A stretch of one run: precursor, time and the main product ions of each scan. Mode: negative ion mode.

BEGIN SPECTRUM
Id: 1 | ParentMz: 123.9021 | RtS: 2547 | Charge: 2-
123.902[1000]
END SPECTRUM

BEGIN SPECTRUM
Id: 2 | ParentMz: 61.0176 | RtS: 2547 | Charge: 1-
60.993[7]
61.018[1000]
END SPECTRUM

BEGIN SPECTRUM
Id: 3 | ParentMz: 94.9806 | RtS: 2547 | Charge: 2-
76.970[1000]
94.981[517]
END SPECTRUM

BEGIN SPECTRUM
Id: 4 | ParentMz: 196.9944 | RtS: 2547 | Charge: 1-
126.056[111]
154.948[178]
178.984[1000]
196.994[228]
END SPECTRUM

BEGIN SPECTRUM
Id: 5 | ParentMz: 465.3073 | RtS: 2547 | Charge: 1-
59.013[1000]
405.287[181]
END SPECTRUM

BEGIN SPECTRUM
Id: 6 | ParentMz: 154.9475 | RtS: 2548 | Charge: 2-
59.013[46]
91.632[16]
96.960[17]
96.970[22]
111.045[30]
111.081[21]
113.061[18]
137.061[17]
154.948[1000]
172.958[29]
END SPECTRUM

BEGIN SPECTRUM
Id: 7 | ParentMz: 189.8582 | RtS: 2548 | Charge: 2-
61.988[147]
143.865[1000]
161.876[292]
189.858[50]
END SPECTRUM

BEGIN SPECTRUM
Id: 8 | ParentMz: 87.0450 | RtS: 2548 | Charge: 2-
52.091[31]
61.687[35]
68.394[33]
70.443[33]
73.332[33]
80.610[31]
84.471[34]
87.045[1000]
92.585[32]
END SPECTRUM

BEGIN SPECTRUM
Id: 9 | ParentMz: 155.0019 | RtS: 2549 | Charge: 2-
72.183[263]
95.050[270]
96.960[504]
96.970[410]
100.543[268]
113.061[584]
137.061[264]
139.893[267]
172.958[1000]
173.255[260]
END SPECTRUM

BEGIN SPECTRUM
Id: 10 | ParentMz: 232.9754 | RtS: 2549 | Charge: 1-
59.013[1000]
188.986[51]
214.914[167]
END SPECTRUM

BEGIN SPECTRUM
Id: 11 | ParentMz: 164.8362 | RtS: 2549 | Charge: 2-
121.029[9]
164.836[1000]
END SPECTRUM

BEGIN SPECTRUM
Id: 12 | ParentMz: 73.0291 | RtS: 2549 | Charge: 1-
56.025[7]
56.999[7]
60.942[7]
73.029[1000]
END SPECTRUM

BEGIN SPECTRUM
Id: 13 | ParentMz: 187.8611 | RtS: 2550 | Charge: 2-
61.988[149]
141.868[1000]
159.879[274]
187.861[57]
END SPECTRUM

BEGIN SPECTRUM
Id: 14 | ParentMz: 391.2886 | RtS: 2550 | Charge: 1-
59.013[1000]
END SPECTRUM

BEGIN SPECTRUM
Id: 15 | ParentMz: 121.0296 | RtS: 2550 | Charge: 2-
50.858[17]
54.665[15]
59.561[15]
78.967[92]
91.633[23]
93.034[90]
96.977[29]
110.628[19]
116.222[17]
121.030[1000]
END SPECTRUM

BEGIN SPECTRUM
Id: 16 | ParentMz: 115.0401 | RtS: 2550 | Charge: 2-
59.013[250]
71.050[1000]
97.029[71]
115.040[450]
END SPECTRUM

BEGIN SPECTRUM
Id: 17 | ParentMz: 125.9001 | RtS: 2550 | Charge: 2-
125.900[1000]
END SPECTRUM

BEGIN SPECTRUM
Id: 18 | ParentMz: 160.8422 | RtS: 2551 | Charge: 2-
160.842[1000]
160.893[12]
END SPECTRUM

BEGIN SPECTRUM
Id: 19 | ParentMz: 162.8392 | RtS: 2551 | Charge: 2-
119.050[6]
162.839[1000]
END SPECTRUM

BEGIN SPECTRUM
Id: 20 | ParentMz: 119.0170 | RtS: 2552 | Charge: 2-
60.975[35]
76.970[371]
94.981[125]
101.007[38]
117.001[25]
119.017[1000]
137.028[26]
END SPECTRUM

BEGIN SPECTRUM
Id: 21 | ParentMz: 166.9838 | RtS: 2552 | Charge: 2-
138.953[45]
148.973[832]
166.984[1000]
184.995[52]
END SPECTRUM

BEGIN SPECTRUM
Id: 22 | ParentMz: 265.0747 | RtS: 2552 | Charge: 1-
59.013[1000]
85.029[42]
246.841[41]
END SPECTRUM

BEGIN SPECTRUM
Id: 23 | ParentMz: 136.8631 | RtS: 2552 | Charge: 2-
59.013[37]
92.977[59]
93.035[37]
94.981[30]
136.863[1000]
END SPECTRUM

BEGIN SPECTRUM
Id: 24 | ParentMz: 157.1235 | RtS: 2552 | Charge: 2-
57.975[13]
59.013[26]
73.029[14]
97.066[60]
111.081[16]
112.923[153]
113.061[49]
113.097[69]
139.077[59]
157.124[1000]
END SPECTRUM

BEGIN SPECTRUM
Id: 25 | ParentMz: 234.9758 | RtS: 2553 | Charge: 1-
59.013[1000]
131.973[77]
175.963[77]
END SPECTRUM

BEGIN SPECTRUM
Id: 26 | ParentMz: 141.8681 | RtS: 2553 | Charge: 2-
59.013[223]
60.017[208]
64.583[24]
74.329[24]
96.983[23]
99.926[35]
130.393[26]
141.868[1000]
159.879[341]
164.205[28]
END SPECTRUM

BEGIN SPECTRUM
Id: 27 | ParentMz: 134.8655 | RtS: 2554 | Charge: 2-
134.865[1000]
135.045[16]
END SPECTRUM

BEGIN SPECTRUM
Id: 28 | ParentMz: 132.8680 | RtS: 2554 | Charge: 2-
71.013[14]
115.004[29]
132.868[1000]
END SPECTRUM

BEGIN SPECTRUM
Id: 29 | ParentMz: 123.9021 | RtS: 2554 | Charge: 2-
123.902[1000]
END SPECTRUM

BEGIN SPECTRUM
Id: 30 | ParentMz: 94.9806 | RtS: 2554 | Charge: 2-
76.970[1000]
94.981[506]
END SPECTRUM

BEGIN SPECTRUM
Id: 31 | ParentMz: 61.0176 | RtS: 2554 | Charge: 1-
60.993[8]
61.018[1000]
END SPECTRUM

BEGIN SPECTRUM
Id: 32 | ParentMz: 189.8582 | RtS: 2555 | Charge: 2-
61.988[174]
91.633[47]
143.865[1000]
161.876[279]
END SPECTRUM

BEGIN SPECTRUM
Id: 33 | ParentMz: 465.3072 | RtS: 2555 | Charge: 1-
59.013[1000]
405.287[194]
END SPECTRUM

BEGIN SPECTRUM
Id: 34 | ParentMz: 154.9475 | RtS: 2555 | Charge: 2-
59.013[18]
95.050[21]
96.960[18]
109.066[16]
111.082[19]
113.061[31]
127.077[17]
137.061[16]
154.947[1000]
172.958[61]
END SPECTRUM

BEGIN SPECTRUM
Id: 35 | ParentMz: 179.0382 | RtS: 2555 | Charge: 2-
54.679[451]
59.013[500]
75.801[592]
88.360[466]
104.134[514]
104.877[464]
117.559[547]
128.860[653]
135.045[1000]
155.942[584]
END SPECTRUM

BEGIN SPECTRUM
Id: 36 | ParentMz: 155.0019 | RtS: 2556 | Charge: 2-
59.013[293]
96.970[253]
99.640[217]
111.082[775]
113.061[956]
132.519[192]
137.061[300]
165.514[192]
171.159[219]
172.958[1000]
END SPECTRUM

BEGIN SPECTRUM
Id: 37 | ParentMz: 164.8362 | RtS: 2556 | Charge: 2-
91.634[6]
121.030[7]
164.836[1000]
END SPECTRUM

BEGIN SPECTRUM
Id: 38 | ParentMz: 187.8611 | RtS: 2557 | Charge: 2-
61.988[146]
141.868[1000]
159.879[262]
187.861[47]
END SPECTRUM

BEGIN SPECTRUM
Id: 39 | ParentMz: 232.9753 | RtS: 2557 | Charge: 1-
59.013[1000]
188.986[55]
214.914[191]
END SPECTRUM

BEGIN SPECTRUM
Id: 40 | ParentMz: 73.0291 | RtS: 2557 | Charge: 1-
73.029[1000]
END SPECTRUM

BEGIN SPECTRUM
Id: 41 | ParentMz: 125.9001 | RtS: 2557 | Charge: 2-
84.045[7]
125.900[1000]
END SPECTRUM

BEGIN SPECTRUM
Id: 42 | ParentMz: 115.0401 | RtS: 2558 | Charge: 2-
59.013[189]
71.050[1000]
97.030[106]
115.040[465]
END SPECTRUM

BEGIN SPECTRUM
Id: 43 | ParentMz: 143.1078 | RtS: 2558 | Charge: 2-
57.034[41]
59.013[122]
71.050[37]
73.029[98]
83.050[53]
99.045[35]
99.082[113]
125.061[96]
143.108[1000]
161.876[36]
END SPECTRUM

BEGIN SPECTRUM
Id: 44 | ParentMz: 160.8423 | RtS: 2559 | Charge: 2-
160.842[1000]
160.893[12]
END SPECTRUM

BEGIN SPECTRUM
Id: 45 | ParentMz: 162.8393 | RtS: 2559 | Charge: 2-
119.050[5]
162.839[1000]
END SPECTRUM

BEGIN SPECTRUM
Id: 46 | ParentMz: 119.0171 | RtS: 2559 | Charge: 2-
60.975[32]
76.970[401]
94.981[125]
101.006[40]
117.001[19]
119.017[1000]
137.028[18]
END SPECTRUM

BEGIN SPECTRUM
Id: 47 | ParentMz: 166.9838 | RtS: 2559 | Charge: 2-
138.952[62]
148.973[791]
166.984[1000]
184.994[54]
END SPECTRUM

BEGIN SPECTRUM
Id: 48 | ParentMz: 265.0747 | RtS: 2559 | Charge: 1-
59.013[1000]
85.029[89]
END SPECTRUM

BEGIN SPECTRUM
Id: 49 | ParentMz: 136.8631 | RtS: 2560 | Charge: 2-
59.013[45]
77.060[5]
91.634[14]
92.977[38]
93.035[32]
94.981[44]
136.863[1000]
END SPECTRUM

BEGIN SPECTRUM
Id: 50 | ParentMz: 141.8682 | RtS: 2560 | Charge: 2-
59.013[141]
60.017[128]
70.749[18]
72.483[18]
83.135[23]
91.632[18]
138.564[19]
140.055[18]
141.868[1000]
159.879[266]
END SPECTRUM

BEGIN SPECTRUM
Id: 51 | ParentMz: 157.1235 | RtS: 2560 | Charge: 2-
57.034[13]
59.013[51]
97.066[55]
112.923[157]
113.061[26]
113.097[66]
139.077[71]
141.259[13]
141.890[13]
157.124[1000]
END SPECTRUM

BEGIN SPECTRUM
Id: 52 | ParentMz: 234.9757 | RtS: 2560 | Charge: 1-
59.013[1000]
131.973[87]
END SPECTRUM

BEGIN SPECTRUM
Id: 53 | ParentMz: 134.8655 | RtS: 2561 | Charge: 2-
134.866[1000]
135.045[17]
END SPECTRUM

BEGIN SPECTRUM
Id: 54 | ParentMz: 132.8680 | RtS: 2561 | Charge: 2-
63.565[7]
71.013[11]
115.004[20]
132.868[1000]
END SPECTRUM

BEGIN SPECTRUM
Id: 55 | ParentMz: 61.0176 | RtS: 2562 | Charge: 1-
60.993[9]
61.018[1000]
END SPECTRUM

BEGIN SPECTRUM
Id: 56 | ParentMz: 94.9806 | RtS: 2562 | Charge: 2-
76.970[1000]
94.981[534]
END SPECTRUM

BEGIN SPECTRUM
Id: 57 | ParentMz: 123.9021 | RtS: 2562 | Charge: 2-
123.902[1000]
124.040[6]
END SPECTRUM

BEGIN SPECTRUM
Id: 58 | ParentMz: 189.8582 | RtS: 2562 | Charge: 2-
61.988[199]
143.865[1000]
161.876[265]
189.858[56]
END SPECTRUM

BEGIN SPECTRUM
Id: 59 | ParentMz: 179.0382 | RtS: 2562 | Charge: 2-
89.209[585]
121.030[789]
135.045[1000]
142.356[574]
148.295[605]
171.111[644]
172.862[568]
173.359[583]
188.443[587]
188.459[641]
END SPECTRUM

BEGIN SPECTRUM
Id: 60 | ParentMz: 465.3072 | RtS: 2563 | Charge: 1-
59.013[1000]
405.287[202]
END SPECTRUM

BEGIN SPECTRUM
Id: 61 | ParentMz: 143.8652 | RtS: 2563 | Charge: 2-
61.988[35]
65.150[35]
83.050[49]
91.130[38]
95.684[36]
100.077[49]
113.762[36]
126.056[86]
143.865[1000]
161.876[287]
END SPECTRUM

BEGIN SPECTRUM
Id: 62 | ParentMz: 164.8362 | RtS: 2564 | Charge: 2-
149.010[6]
164.836[1000]
END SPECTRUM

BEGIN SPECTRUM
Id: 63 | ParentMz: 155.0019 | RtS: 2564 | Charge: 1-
59.013[1000]
96.960[743]
96.970[506]
100.134[485]
105.028[452]
113.061[946]
114.913[503]
137.061[809]
139.892[913]
END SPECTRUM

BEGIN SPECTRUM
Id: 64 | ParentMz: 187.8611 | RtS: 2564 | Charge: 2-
61.988[170]
141.868[1000]
159.879[294]
187.861[52]
END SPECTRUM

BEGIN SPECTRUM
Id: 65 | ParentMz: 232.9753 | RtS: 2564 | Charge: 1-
59.013[1000]
188.986[48]
214.914[149]
END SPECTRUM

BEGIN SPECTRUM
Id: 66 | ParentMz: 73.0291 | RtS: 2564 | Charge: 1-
52.048[7]
64.068[7]
65.945[8]
73.029[1000]
END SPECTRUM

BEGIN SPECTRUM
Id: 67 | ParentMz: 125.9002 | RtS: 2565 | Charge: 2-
91.632[5]
114.267[5]
125.900[1000]
END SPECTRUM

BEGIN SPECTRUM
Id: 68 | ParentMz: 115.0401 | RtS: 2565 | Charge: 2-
59.013[242]
71.050[1000]
97.029[189]
115.040[619]
END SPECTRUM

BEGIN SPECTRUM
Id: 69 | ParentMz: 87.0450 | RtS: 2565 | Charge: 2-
55.913[40]
58.820[41]
59.086[42]
59.196[36]
63.743[52]
78.642[46]
87.045[1000]
90.543[54]
91.471[46]
102.933[47]
END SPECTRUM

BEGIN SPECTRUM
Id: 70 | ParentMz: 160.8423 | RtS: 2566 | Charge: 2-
160.842[1000]
160.893[11]
END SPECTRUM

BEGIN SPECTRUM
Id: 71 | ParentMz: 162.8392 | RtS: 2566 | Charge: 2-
162.839[1000]
162.894[16]
163.025[5]
END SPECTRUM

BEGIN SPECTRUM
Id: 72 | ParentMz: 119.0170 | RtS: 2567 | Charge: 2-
60.975[30]
76.970[362]
94.981[135]
101.006[45]
117.001[23]
119.017[1000]
137.028[23]
END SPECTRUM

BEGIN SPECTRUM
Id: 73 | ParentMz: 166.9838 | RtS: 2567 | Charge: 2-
138.953[64]
148.973[827]
166.984[1000]
184.994[54]
END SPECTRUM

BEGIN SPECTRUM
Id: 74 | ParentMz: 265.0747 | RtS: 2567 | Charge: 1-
59.013[1000]
END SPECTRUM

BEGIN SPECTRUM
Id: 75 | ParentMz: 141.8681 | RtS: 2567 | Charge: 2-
59.013[139]
60.017[121]
68.491[19]
91.632[73]
119.493[19]
123.013[18]
138.303[18]
141.868[1000]
154.729[20]
159.879[312]
END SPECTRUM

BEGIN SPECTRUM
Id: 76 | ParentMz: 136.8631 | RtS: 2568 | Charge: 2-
59.013[46]
76.970[8]
90.381[5]
91.633[6]
92.977[38]
93.035[30]
94.981[28]
136.863[1000]
END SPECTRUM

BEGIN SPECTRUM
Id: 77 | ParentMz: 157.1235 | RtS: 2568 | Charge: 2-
57.975[11]
59.013[55]
95.050[17]
97.066[61]
112.922[147]
113.061[39]
113.097[49]
117.920[11]
139.077[49]
157.124[1000]
END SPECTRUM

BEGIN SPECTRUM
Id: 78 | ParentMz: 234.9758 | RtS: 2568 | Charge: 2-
59.013[1000]
131.973[99]
175.963[62]
END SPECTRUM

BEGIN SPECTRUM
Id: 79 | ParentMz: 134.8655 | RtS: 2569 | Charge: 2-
134.866[1000]
135.045[18]
END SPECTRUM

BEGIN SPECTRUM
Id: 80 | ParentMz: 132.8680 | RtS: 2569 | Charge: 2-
71.013[9]
115.004[22]
132.868[1000]
END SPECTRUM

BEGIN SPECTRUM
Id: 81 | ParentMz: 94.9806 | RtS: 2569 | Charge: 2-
76.970[1000]
94.981[538]
END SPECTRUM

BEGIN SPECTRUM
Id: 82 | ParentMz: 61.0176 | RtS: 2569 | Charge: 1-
60.993[10]
61.018[1000]
END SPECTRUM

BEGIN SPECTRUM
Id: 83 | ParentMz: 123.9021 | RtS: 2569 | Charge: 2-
123.902[1000]
124.040[6]
END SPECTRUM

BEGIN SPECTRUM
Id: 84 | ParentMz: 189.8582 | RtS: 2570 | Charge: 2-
61.988[194]
143.865[1000]
161.876[306]
189.858[49]
END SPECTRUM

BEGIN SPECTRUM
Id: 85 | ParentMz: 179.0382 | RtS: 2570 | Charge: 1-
58.937[159]
71.976[154]
121.989[194]
134.117[187]
135.045[1000]
162.949[182]
END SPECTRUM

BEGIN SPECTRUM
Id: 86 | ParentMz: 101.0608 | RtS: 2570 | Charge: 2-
57.034[112]
59.967[32]
66.061[26]
67.611[24]
68.998[105]
72.750[24]
73.810[26]
79.703[28]
85.050[23]
101.061[1000]
END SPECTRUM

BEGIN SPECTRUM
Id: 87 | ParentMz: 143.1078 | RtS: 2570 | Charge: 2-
59.013[167]
71.050[29]
73.029[91]
83.050[78]
87.009[24]
97.066[29]
99.082[102]
125.061[85]
143.108[1000]
161.876[85]
END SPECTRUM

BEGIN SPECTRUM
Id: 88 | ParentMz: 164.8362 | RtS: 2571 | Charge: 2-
149.009[6]
164.836[1000]
END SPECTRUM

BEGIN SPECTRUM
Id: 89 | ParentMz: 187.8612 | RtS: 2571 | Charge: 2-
61.988[162]
141.868[1000]
159.879[292]
187.861[48]
END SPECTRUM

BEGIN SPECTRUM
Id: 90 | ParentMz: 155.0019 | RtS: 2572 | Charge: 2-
78.517[249]
83.050[324]
89.779[264]
94.678[287]
95.050[403]
113.061[313]
114.772[263]
137.544[256]
139.892[476]
172.958[1000]
END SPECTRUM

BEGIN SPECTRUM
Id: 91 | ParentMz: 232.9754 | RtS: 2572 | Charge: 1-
59.013[1000]
188.986[54]
214.914[168]
END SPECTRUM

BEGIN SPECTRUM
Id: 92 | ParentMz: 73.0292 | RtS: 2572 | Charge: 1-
72.993[9]
73.029[1000]
END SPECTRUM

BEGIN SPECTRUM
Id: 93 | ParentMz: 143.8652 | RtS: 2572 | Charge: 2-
83.050[49]
88.211[31]
98.559[31]
117.752[30]
117.785[31]
124.585[30]
126.056[73]
143.865[1000]
146.018[31]
161.876[310]
END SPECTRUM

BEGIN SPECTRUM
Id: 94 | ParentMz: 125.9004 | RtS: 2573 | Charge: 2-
75.259[5]
125.900[1000]
END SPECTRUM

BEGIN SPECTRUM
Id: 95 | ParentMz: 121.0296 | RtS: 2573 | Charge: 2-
51.041[18]
70.681[17]
78.967[108]
83.818[17]
87.314[16]
93.035[46]
96.977[25]
115.982[20]
121.030[1000]
122.696[23]
END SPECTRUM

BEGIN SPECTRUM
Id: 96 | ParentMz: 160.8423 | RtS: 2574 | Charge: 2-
160.842[1000]
160.893[10]
160.914[7]
END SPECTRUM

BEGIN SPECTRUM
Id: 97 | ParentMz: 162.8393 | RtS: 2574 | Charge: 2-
162.839[1000]
162.894[19]
END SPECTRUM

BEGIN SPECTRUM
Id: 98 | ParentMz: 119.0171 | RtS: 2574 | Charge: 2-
60.975[33]
76.970[392]
94.981[120]
101.006[37]
117.002[24]
119.017[1000]
137.028[19]
END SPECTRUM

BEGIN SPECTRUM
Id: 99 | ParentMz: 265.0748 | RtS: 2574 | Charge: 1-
59.013[1000]
85.029[43]
96.960[44]
246.841[45]
END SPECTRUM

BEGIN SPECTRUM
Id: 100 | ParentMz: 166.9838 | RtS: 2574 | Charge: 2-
138.953[48]
148.973[760]
166.984[1000]
184.995[52]
END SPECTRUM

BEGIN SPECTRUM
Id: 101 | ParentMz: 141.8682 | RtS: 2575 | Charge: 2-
53.629[13]
59.013[107]
60.017[120]
62.093[13]
74.196[13]
91.632[33]
91.634[33]
141.868[1000]
159.879[298]
162.957[15]
END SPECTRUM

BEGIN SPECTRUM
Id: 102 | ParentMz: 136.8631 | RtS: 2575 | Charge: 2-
59.013[44]
91.632[7]
92.977[47]
93.035[31]
94.981[43]
109.030[6]
130.364[5]
130.542[6]
136.863[1000]
END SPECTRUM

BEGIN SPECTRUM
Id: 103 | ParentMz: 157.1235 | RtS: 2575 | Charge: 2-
59.013[20]
73.029[14]
97.066[63]
111.081[19]
112.923[178]
113.061[60]
113.097[48]
131.158[11]
139.077[69]
157.124[1000]
END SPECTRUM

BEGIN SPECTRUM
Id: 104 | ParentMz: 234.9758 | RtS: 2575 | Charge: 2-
59.013[1000]
131.973[87]
175.963[55]
216.911[54]
END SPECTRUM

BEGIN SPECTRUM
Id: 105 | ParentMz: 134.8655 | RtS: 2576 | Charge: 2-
134.865[1000]
135.045[17]
END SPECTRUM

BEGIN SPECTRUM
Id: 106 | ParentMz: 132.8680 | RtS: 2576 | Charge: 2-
63.564[5]
115.004[15]
132.868[1000]
END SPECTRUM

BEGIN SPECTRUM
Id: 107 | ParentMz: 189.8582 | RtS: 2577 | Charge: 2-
61.988[191]
143.865[1000]
161.876[291]
189.858[50]
END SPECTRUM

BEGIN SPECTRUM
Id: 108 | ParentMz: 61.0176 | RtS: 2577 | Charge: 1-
60.993[8]
61.018[1000]
END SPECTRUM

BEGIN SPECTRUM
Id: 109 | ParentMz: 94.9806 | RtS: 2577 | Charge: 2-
76.970[1000]
94.981[531]
END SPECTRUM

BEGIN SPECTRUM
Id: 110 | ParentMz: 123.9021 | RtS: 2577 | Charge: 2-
91.633[5]
123.902[1000]
END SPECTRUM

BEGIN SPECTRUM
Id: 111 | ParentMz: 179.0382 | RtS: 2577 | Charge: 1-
121.029[669]
135.046[1000]
END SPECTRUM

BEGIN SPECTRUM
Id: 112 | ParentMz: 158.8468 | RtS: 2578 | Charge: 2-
59.013[25]
83.050[32]
94.910[17]
97.066[80]
113.097[18]
114.920[167]
115.077[27]
123.902[17]
143.890[17]
158.847[1000]
END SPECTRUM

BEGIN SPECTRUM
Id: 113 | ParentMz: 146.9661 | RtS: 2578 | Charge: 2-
61.988[1000]
END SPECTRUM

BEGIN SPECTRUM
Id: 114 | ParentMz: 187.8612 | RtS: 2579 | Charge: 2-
61.988[165]
141.868[1000]
159.879[293]
187.861[47]
END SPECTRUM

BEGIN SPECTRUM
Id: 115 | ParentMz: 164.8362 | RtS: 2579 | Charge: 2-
149.010[14]
164.836[1000]
END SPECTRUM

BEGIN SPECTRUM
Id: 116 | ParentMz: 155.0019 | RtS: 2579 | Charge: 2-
94.925[802]
95.055[550]
99.993[563]
111.082[808]
113.061[1000]
135.374[575]
139.892[953]
149.948[551]
161.486[601]
172.958[877]
END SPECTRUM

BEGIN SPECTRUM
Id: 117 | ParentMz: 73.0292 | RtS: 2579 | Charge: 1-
61.955[7]
66.899[8]
67.951[8]
73.029[1000]
END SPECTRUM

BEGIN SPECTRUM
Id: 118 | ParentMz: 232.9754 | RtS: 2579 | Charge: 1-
59.013[1000]
188.986[51]
214.914[152]
END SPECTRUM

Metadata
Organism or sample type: Mus musculus
MS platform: Thermo Exactive Plus Orbitrap
Method: HILIC, negative mode
Material: bone marrow-derived macrophages
Time: 9 h
Treatment: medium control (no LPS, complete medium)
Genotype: wild type
This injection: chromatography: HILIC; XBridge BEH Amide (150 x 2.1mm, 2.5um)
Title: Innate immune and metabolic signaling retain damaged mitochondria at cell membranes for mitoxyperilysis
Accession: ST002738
